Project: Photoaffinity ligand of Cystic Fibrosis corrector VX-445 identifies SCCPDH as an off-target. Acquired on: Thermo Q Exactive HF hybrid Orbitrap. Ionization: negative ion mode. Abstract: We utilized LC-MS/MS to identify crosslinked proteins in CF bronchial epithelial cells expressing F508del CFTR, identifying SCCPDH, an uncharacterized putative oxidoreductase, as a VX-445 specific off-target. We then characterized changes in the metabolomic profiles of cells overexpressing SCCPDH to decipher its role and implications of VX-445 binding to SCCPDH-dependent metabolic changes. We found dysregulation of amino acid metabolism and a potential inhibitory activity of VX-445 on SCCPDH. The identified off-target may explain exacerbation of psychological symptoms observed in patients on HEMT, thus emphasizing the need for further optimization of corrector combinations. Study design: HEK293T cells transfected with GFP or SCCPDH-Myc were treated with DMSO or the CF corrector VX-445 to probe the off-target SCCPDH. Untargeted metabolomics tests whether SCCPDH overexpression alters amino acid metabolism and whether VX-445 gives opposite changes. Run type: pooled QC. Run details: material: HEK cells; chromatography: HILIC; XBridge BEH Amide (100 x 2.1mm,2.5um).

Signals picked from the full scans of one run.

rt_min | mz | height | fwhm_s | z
2.57 | 886.556 | 2.1e4 | 7 | -
2.58 | 885.552 | 3.3e4 | 7 | -
2.60 | 145.050 | 2.2e4 | 14 | -
2.60 | 174.998 | 2.0e4 | 18 | -
2.60 | 531.009 | 1.9e4 | 5 | -
2.60 | 104.995 | 1.7e4 | 15 | -
2.60 | 158.846 | 1.7e4 | 18 | -
2.60 | 130.992 | 5.8e4 | 44 | -
2.60 | 174.059 | 2.2e4 | 5 | -
2.60 | 137.022 | 2.0e4 | 6 | -
2.60 | 788.547 | 1.7e4 | 9 | -
2.60 | 583.041 | 1.7e4 | 5 | -
2.61 | 353.024 | 2.5e4 | 41 | -
2.61 | 370.996 | 2.5e4 | 67 | -
2.61 | 194.993 | 2.1e4 | 9 | -
2.61 | 267.008 | 1.8e4 | 10 | -
2.61 | 274.996 | 3.5e4 | 96 | -
2.61 | 304.987 | 2.5e4 | 10 | -
2.61 | 343.002 | 2.5e4 | 48 | -
2.61 | 319.020 | 1.8e4 | 7 | -
2.61 | 511.003 | 1.7e4 | 9 | -
2.61 | 387.026 | 3.9e4 | 29 | -
2.61 | 262.994 | 2.6e4 | 10 | -
2.61 | 547.022 | 2.5e4 | 15 | -
2.61 | 280.983 | 1.8e4 | 2 | -
2.61 | 364.987 | 1.7e4 | 7 | -
2.62 | 382.997 | 3.0e4 | 11 | -
2.62 | 429.000 | 2.6e4 | 40 | -
2.62 | 429.018 | 2.5e4 | 24 | -
2.62 | 360.993 | 1.8e4 | 7 | -
2.62 | 312.993 | 1.8e4 | 15 | -
2.62 | 213.004 | 1.7e4 | 10 | -
2.62 | 329.024 | 1.6e4 | 5 | -
2.62 | 325.008 | 5.4e4 | 26 | -
2.62 | 189.046 | 3.6e4 | 8 | -
2.62 | 162.982 | 3.5e4 | 31 | -
2.62 | 471.009 | 3.0e4 | 17 | -
2.62 | 467.015 | 2.8e4 | 35 | -
2.62 | 887.566 | 2.7e4 | 9 | 1
2.62 | 513.019 | 2.5e4 | 24 | -
